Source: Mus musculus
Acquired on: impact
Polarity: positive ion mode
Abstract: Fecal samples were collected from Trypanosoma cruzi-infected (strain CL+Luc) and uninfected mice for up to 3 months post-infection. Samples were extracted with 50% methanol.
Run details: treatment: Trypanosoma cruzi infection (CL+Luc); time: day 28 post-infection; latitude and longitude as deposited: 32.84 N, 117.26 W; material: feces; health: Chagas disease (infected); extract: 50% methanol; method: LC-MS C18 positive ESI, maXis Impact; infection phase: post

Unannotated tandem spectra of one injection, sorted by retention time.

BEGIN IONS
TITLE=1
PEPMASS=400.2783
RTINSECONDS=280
85.034 39
95.090 9
107.090 7
119.090 19
123.086 14
133.105 9
137.101 20
143.089 7
144.106 20
145.107 6
147.122 11
159.122 8
161.137 6
175.153 29
185.137 20
193.162 10
203.146 46
221.157 53
222.161 7
228.051 100
323.188 10
331.212 23
END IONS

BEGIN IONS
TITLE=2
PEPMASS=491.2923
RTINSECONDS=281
146.066 6
149.062 5
149.100 12
161.138 5
165.061 5
180.106 38
190.054 7
204.069 23
245.159 9
258.187 11
287.168 17
304.194 5
323.140 6
351.186 5
367.130 55
368.138 29
369.145 22
369.195 5
395.260 5
419.262 100
420.267 20
421.265 5
END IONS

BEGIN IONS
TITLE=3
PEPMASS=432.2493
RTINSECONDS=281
107.091 18
109.106 26
135.122 23
139.115 27
145.106 22
146.033 33
147.120 18
160.048 27
170.103 40
216.110 100
217.110 20
228.052 70
229.059 53
240.107 20
242.123 24
244.045 28
276.126 31
293.214 25
300.130 23
308.156 41
414.232 35
430.321 32
END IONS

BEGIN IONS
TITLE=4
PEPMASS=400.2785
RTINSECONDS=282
85.034 96
93.076 12
95.090 9
107.090 9
109.107 11
111.085 8
119.090 31
121.106 9
123.085 22
133.105 12
137.101 35
144.106 32
161.137 16
175.152 48
185.136 53
193.162 14
203.147 62
204.149 10
221.157 100
222.161 12
228.051 29
323.188 12
END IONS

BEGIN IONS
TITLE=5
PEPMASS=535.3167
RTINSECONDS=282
85.034 3
93.076 2
95.090 2
119.086 2
121.105 3
126.026 7
135.120 2
144.107 2
147.121 2
249.189 9
255.119 2
264.128 3
351.218 2
409.312 4
410.295 18
411.294 5
451.318 2
463.289 32
464.295 8
465.264 2
533.337 4
535.310 100
END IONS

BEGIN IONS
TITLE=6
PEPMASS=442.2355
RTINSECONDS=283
84.087 15
95.090 12
133.106 18
135.119 30
137.064 84
138.095 13
145.033 20
147.120 15
159.123 12
161.137 24
176.050 12
177.057 47
243.214 100
244.217 16
250.145 19
267.174 17
271.207 17
289.220 26
319.063 15
323.094 21
351.089 64
352.090 14
END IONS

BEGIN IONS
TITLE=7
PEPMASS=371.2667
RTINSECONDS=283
95.092 23
105.076 24
107.090 30
131.090 28
133.106 39
145.105 60
147.122 29
157.105 38
159.122 54
161.138 33
171.119 25
185.136 26
197.136 29
199.152 32
211.150 37
237.168 23
245.156 28
259.173 41
335.239 28
353.249 100
354.254 29
355.264 30
END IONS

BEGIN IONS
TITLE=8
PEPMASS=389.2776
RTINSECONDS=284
95.091 18
105.076 17
107.091 20
121.106 17
133.106 20
145.106 38
147.120 16
157.106 23
159.121 35
173.138 21
197.135 19
199.153 18
211.152 17
225.169 15
245.156 17
252.192 19
259.172 28
335.237 18
353.251 88
354.258 20
371.261 100
372.261 23
END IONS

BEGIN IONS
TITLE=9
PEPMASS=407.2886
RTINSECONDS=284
107.090 21
119.091 21
133.105 22
143.091 20
145.106 33
147.122 29
157.105 25
185.136 24
199.152 48
209.136 21
213.168 83
227.147 32
231.177 32
245.157 38
259.175 20
307.246 26
325.254 55
335.239 29
343.266 20
353.250 100
354.253 24
371.261 82
END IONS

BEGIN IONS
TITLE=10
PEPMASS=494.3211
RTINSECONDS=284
136.081 20
151.116 19
161.065 20
165.059 20
174.096 30
180.106 21
203.074 22
245.157 76
258.188 71
277.219 19
287.167 100
288.171 23
304.193 36
305.190 23
312.199 98
313.185 43
330.210 54
376.215 23
395.264 19
412.285 21
430.297 20
491.286 20
END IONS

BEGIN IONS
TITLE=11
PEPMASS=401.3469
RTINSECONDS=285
72.086 25
85.034 55
95.091 24
109.106 19
119.091 16
133.105 13
137.098 17
144.106 15
175.151 20
185.137 14
203.148 17
221.156 33
242.178 18
267.236 17
348.292 35
349.298 13
365.318 31
366.303 100
367.306 18
383.328 68
384.316 31
399.239 15
END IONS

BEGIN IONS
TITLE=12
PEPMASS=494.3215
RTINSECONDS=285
133.069 11
134.065 20
136.080 12
151.117 10
157.068 13
161.064 10
165.059 13
174.095 9
186.154 15
203.073 10
245.157 26
258.191 24
287.168 34
304.192 12
312.199 100
313.186 40
323.166 9
330.209 56
331.214 15
376.215 23
395.263 14
412.287 13
END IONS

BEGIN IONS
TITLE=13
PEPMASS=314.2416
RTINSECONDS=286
85.034 100
93.075 9
95.091 9
109.108 7
119.088 6
121.106 9
124.054 6
135.121 9
144.107 19
149.067 7
150.065 9
153.132 6
157.053 13
164.077 6
167.088 7
211.113 8
212.204 10
229.135 21
242.105 7
255.162 28
257.126 8
314.238 15
END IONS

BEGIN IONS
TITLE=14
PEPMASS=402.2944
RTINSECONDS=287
81.076 35
85.034 34
93.075 15
95.090 52
107.091 17
121.106 41
135.121 13
137.137 60
144.106 46
155.147 100
156.151 12
163.153 91
164.156 11
181.163 22
199.173 26
221.156 12
228.049 15
241.185 12
325.204 18
348.291 12
366.302 18
400.272 25
END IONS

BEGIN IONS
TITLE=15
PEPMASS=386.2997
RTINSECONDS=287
81.075 9
85.034 100
91.060 16
93.075 8
95.091 25
107.091 14
119.091 11
121.106 15
123.084 9
123.122 9
133.105 20
144.104 20
157.053 10
159.120 10
163.150 12
175.116 10
177.134 10
189.168 23
335.237 8
353.254 24
371.261 18
384.279 27
END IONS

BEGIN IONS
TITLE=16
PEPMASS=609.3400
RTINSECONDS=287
124.080 6
164.074 4
180.106 100
181.109 11
182.085 9
287.142 4
303.173 39
304.176 7
482.231 5
484.247 9
485.250 3
END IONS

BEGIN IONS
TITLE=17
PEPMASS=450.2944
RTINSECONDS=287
95.092 4
107.089 3
123.119 3
133.104 3
135.121 5
136.068 5
144.108 4
145.106 4
151.080 100
151.118 10
152.084 6
156.080 5
193.125 4
243.088 6
253.146 5
293.217 5
351.183 4
378.154 6
447.180 3
447.299 10
448.302 6
450.288 25
END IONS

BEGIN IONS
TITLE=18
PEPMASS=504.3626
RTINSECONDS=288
81.076 8
85.033 15
109.106 11
111.083 10
121.107 10
125.101 8
133.105 13
135.122 11
145.103 7
147.120 14
149.100 8
155.111 8
159.122 13
161.137 10
171.121 8
173.136 7
213.167 10
275.205 15
293.213 18
355.265 100
356.270 20
373.275 22
END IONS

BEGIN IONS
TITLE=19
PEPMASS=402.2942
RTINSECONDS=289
81.076 34
85.034 24
93.075 14
95.091 52
107.090 20
109.105 11
121.106 40
137.137 79
138.139 8
144.106 39
155.147 100
156.152 14
161.137 8
163.152 99
164.153 9
181.163 51
199.173 31
221.157 9
241.182 13
325.205 14
343.212 8
400.270 12
END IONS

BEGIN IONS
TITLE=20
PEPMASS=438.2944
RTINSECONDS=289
85.034 52
86.036 2
103.081 3
123.049 94
124.052 7
131.075 14
137.065 4
144.106 15
145.109 2
149.064 6
163.079 12
177.094 4
249.188 29
250.190 5
277.183 100
278.186 14
295.194 5
301.183 3
315.199 3
343.191 2
379.213 22
380.217 5
END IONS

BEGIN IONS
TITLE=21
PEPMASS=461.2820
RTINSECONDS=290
389.253 100
390.257 23
391.260 3
END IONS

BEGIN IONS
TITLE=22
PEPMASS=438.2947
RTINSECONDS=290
85.034 57
85.070 5
103.080 17
117.097 7
123.049 100
124.052 7
131.075 77
132.077 5
137.065 8
144.050 8
144.106 17
149.063 6
163.080 16
177.057 5
231.118 8
249.188 26
277.182 90
278.185 18
295.189 4
311.142 4
379.214 15
380.216 6
END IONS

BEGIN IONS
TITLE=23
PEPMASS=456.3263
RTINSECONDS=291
103.081 11
110.074 2
117.094 3
131.075 52
132.079 3
156.081 4
175.137 4
189.116 4
333.177 3
351.186 2
369.196 2
389.253 100
454.330 9
END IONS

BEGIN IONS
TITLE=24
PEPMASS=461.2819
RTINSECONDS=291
389.253 100
390.257 21
391.259 3
END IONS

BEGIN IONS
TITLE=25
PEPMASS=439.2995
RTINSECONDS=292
85.034 10
85.071 4
103.080 22
117.095 5
123.049 21
131.075 100
132.077 7
133.105 3
137.063 24
144.048 4
145.035 3
163.080 4
175.137 5
177.058 8
179.072 3
202.127 3
249.188 6
277.182 14
308.073 9
351.090 7
379.216 6
439.294 6
END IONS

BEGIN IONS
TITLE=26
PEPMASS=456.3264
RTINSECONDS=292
103.080 8
117.095 2
131.075 47
132.078 2
189.116 3
309.091 3
333.175 3
351.186 6
352.190 3
369.197 6
389.253 100
454.329 4
END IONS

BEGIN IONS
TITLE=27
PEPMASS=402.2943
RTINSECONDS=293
85.034 100
86.037 5
95.091 8
97.107 4
107.091 4
109.106 6
121.106 10
125.100 5
135.122 7
139.116 6
144.106 24
177.168 26
187.152 8
195.178 22
223.173 5
241.184 11
259.193 56
260.197 7
297.209 32
298.213 8
325.203 13
343.213 8
END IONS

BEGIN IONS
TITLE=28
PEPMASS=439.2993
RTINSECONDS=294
85.034 15
103.081 27
107.092 7
121.107 6
123.048 22
131.075 100
135.120 5
137.064 32
144.104 6
145.032 16
147.121 5
151.080 11
177.059 38
187.153 5
202.125 7
249.191 8
277.183 16
308.070 15
325.108 7
351.089 23
436.268 7
437.273 6
END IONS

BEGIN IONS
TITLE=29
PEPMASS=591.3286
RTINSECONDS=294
299.142 25
300.146 5
301.156 2
333.186 2
343.167 6
344.174 3
346.195 4
348.209 8
392.199 5
405.207 2
406.215 8
407.217 2
421.238 7
422.244 2
447.217 2
464.220 36
465.227 32
466.235 100
467.239 29
468.243 4
589.304 12
END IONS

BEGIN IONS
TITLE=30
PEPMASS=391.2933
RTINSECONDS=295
85.033 17
95.091 18
105.075 22
107.090 38
119.090 33
133.105 47
135.122 18
145.106 34
147.121 72
149.138 18
159.122 34
161.137 55
207.141 38
211.151 19
213.167 24
231.176 20
232.171 18
247.173 27
261.188 33
355.266 100
356.268 23
373.277 34
END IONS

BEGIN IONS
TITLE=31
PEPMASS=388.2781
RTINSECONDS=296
85.034 100
105.075 25
107.090 27
119.091 44
121.107 22
133.106 45
145.107 22
147.122 63
149.137 66
159.122 34
161.137 51
167.147 56
185.136 23
207.141 23
213.163 30
231.164 70
232.169 25
247.174 32
261.189 26
269.177 49
355.266 65
373.276 30
END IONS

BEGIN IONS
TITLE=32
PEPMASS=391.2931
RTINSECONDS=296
105.075 30
107.090 45
119.090 41
121.106 25
131.091 22
133.105 65
135.121 28
145.105 46
147.122 79
157.105 34
159.121 41
161.137 65
207.141 37
211.154 23
213.168 32
229.162 22
232.173 24
247.174 34
261.188 40
353.251 30
355.266 100
373.276 29
END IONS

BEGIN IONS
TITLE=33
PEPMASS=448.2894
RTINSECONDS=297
86.102 31
95.090 10
109.108 12
120.082 12
126.096 14
126.132 12
133.107 14
135.124 12
142.127 75
154.163 38
159.121 10
169.139 31
211.184 28
239.178 10
255.211 100
256.212 15
283.203 10
413.304 13
445.293 19
446.263 16
446.309 16
446.363 17
END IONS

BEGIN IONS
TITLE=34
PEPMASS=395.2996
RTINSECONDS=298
70.071 21
81.075 24
147.085 58
151.080 41
157.105 23
161.100 28
163.080 54
175.079 43
175.116 31
185.100 22
189.095 21
203.110 30
227.182 24
245.193 58
255.178 26
273.188 44
330.246 100
331.248 19
359.273 77
360.260 38
377.283 96
378.286 21
END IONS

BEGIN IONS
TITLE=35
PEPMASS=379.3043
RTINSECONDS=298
72.087 38
81.076 20
93.075 20
95.091 37
107.089 15
109.106 27
119.090 20
121.106 16
133.106 15
147.121 22
154.091 21
171.120 15
203.184 16
227.181 16
245.195 26
255.178 17
263.203 17
273.189 16
344.262 75
361.287 60
362.272 100
363.275 18
END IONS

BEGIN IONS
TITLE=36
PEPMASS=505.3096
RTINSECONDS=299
127.116 12
133.106 10
135.121 8
145.105 10
147.122 11
149.099 8
159.120 9
171.122 8
182.083 8
184.065 14
200.095 19
211.148 8
228.092 7
269.152 10
313.179 16
433.279 100
434.286 20
445.205 8
447.298 34
448.299 7
471.358 8
503.298 14
END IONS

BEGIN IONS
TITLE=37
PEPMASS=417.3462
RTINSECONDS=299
105.072 10
107.090 16
119.090 14
121.106 12
124.044 19
132.015 40
133.105 10
147.122 15
157.106 13
159.122 11
161.136 15
184.121 13
187.082 32
213.167 15
230.125 100
231.127 21
253.200 10
255.214 11
381.317 36
382.320 10
399.325 12
415.288 11
END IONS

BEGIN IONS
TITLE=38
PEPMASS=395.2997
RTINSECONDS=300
70.071 29
81.076 24
109.107 28
123.121 31
135.084 25
147.085 65
151.080 57
157.106 39
161.100 37
163.079 66
175.080 52
175.116 38
185.101 28
203.111 23
227.183 31
245.193 69
255.178 33
273.189 55
330.246 100
359.272 90
360.259 53
377.282 96
END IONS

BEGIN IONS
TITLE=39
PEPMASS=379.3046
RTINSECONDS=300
72.088 65
81.076 33
95.092 44
105.075 26
107.092 31
109.107 51
119.089 36
129.074 24
131.088 31
133.106 23
135.084 27
147.087 47
154.091 24
161.100 24
175.079 30
175.115 32
227.184 37
245.197 32
255.176 28
344.261 61
361.288 50
362.272 100
END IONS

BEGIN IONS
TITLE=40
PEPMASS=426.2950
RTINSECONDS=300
85.034 100
91.060 20
95.091 40
107.091 26
109.107 27
119.090 38
121.106 33
131.090 21
133.106 31
135.085 28
135.124 26
144.107 61
145.106 38
147.121 22
149.103 23
159.123 27
201.168 25
211.151 27
229.162 21
247.172 77
349.203 21
355.270 21
END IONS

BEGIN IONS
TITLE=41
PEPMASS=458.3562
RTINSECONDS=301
85.034 15
95.091 11
109.107 9
121.105 14
131.073 9
135.120 8
145.103 10
147.119 9
149.101 75
150.105 11
159.120 13
173.136 13
189.130 12
203.145 9
245.157 14
279.232 14
339.137 10
355.269 14
389.253 100
427.191 9
447.240 12
458.350 78
END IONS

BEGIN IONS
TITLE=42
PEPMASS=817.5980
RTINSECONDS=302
159.121 4
161.137 2
313.219 2
319.245 2
337.255 10
338.259 3
343.266 2
355.266 100
356.269 27
357.272 3
373.276 66
374.280 19
375.282 2
391.287 4
END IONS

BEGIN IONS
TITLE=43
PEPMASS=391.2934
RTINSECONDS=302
105.075 10
109.106 11
119.090 12
121.106 12
131.090 11
133.106 18
135.122 24
145.106 17
147.121 30
149.137 15
159.121 50
161.137 30
173.137 19
175.152 11
177.132 12
185.136 11
195.142 15
199.152 15
213.168 15
337.256 22
355.266 100
356.270 25
END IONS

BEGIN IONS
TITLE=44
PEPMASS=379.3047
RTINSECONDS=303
81.075 13
123.121 13
135.085 14
147.085 41
151.080 28
161.100 21
163.080 36
171.121 13
175.080 35
175.116 24
185.100 15
189.095 14
203.111 18
227.183 17
245.194 39
255.178 21
273.188 39
290.215 15
344.261 100
345.265 19
361.288 100
362.290 19
END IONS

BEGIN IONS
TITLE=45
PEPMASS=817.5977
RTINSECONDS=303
159.121 5
161.137 3
313.219 2
319.245 2
337.255 11
338.258 3
343.266 2
355.266 100
356.269 27
357.271 3
373.276 62
374.280 18
375.282 2
391.287 4
END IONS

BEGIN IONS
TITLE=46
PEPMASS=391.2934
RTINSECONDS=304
107.091 13
109.106 12
119.090 16
121.106 18
133.106 26
135.121 26
145.106 21
147.121 38
149.137 15
159.121 54
161.137 33
173.137 25
175.152 13
177.132 18
185.137 14
195.142 18
199.152 19
207.142 13
213.167 17
337.255 37
355.266 100
356.269 24
END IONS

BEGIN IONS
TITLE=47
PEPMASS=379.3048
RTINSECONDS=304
81.076 17
109.106 14
135.085 17
147.085 49
151.080 31
157.105 17
161.100 25
163.080 44
171.121 15
175.079 36
175.116 25
185.100 18
189.095 16
203.110 18
227.183 18
245.193 41
255.177 23
273.188 42
344.261 100
345.265 18
361.288 99
362.289 19
END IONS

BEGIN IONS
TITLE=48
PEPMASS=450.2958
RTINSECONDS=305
85.034 89
93.075 23
105.077 28
107.090 25
117.075 21
119.090 34
131.091 43
133.106 38
144.107 37
145.105 47
147.120 26
157.053 27
157.105 22
159.121 38
161.100 27
161.136 21
163.115 20
355.267 52
411.225 19
429.233 43
447.243 100
448.246 28
END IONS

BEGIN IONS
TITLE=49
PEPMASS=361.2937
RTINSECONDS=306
81.076 39
105.074 31
109.105 35
119.090 40
123.084 30
123.122 30
129.076 37
131.089 36
133.070 35
135.085 37
147.085 94
151.080 69
157.105 32
161.101 49
163.079 76
175.079 75
175.117 43
203.110 31
245.195 51
273.188 35
344.261 100
361.290 58
END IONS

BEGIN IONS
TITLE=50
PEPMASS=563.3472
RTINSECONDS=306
85.033 11
93.075 3
121.106 9
126.027 36
135.122 11
144.105 12
149.135 4
161.139 3
162.119 4
241.198 3
259.209 7
277.220 27
278.224 6
361.239 8
379.251 8
384.222 6
402.233 5
437.339 13
438.324 100
439.328 28
440.328 3
561.337 9
END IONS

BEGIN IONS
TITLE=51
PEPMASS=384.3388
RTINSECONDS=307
72.087 12
81.076 5
85.034 3
91.060 3
93.075 3
95.091 8
109.107 4
119.090 4
121.106 6
133.106 6
135.121 3
145.104 3
147.122 5
149.137 3
161.138 3
231.215 3
330.285 6
348.292 100
349.296 30
350.299 4
365.320 40
366.322 18
END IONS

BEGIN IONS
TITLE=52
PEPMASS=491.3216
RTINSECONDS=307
84.085 22
128.076 21
128.111 17
130.090 39
183.190 26
255.174 87
256.177 19
327.198 28
342.210 10
360.221 11
377.245 11
389.211 12
404.232 22
405.239 23
410.273 12
423.254 12
428.285 17
455.294 12
465.253 12
473.303 100
474.306 39
491.315 24
END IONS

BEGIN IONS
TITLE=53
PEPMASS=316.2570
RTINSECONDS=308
81.076 4
85.034 100
85.106 2
86.037 6
93.077 3
95.092 3
109.107 2
121.104 2
144.107 17
155.147 8
257.179 11
END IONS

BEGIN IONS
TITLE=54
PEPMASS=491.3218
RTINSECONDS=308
84.087 35
128.075 21
128.112 22
130.091 45
149.100 22
166.163 14
183.189 30
210.153 11
255.173 85
256.178 14
327.199 29
328.203 11
360.221 18
377.245 12
389.211 16
404.231 23
405.239 27
410.271 12
423.253 12
455.293 19
473.303 100
474.306 30
END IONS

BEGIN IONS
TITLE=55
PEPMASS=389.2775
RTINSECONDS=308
107.091 18
119.090 26
121.106 22
133.106 43
135.122 27
145.106 39
147.121 46
149.138 21
157.105 21
159.122 76
161.136 36
171.121 21
173.136 30
175.153 19
199.152 27
213.166 30
227.148 19
335.240 31
337.255 28
353.249 43
355.266 100
371.260 24
END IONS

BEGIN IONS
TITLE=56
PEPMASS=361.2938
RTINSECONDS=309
72.086 12
81.075 5
85.033 6
95.091 8
109.106 7
123.120 4
131.089 4
135.122 5
144.105 4
147.083 6
149.101 4
149.138 4
175.082 5
175.115 5
273.193 4
306.283 12
324.293 100
325.297 24
341.319 39
342.316 9
359.330 6
361.290 6
END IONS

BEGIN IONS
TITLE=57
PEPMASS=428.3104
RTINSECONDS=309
85.034 100
93.075 11
95.091 10
107.090 13
109.106 9
119.091 13
121.106 39
133.106 23
135.122 22
137.101 27
144.107 31
147.121 22
149.101 11
151.116 14
203.183 15
213.168 21
221.193 10
231.178 21
249.188 75
250.192 15
333.209 16
351.220 21
END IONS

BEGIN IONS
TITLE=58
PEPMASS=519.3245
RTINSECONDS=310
86.102 3
130.070 2
132.086 2
144.086 3
158.089 3
169.136 3
171.095 4
197.112 8
197.131 9
199.090 4
200.148 6
215.121 13
227.158 7
279.171 4
284.180 3
310.184 3
328.205 12
329.208 3
356.200 3
447.296 100
448.299 25
449.300 3
END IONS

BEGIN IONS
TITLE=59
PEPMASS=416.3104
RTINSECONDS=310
85.034 91
95.091 15
109.106 17
144.103 14
145.105 17
147.121 25
149.138 13
151.116 12
159.121 16
161.135 11
170.103 29
191.183 20
199.153 12
209.192 20
216.108 100
217.112 14
230.123 24
255.198 13
273.211 43
311.223 29
370.249 13
414.285 20
END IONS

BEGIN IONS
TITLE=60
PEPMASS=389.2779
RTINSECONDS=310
105.075 18
107.091 11
119.090 10
121.106 13
131.090 11
133.106 23
135.121 17
145.105 20
147.121 23
149.137 9
159.121 56
161.137 20
173.137 17
177.131 10
195.141 12
199.152 18
213.168 14
319.245 9
337.256 21
355.267 100
356.269 14
373.277 18
END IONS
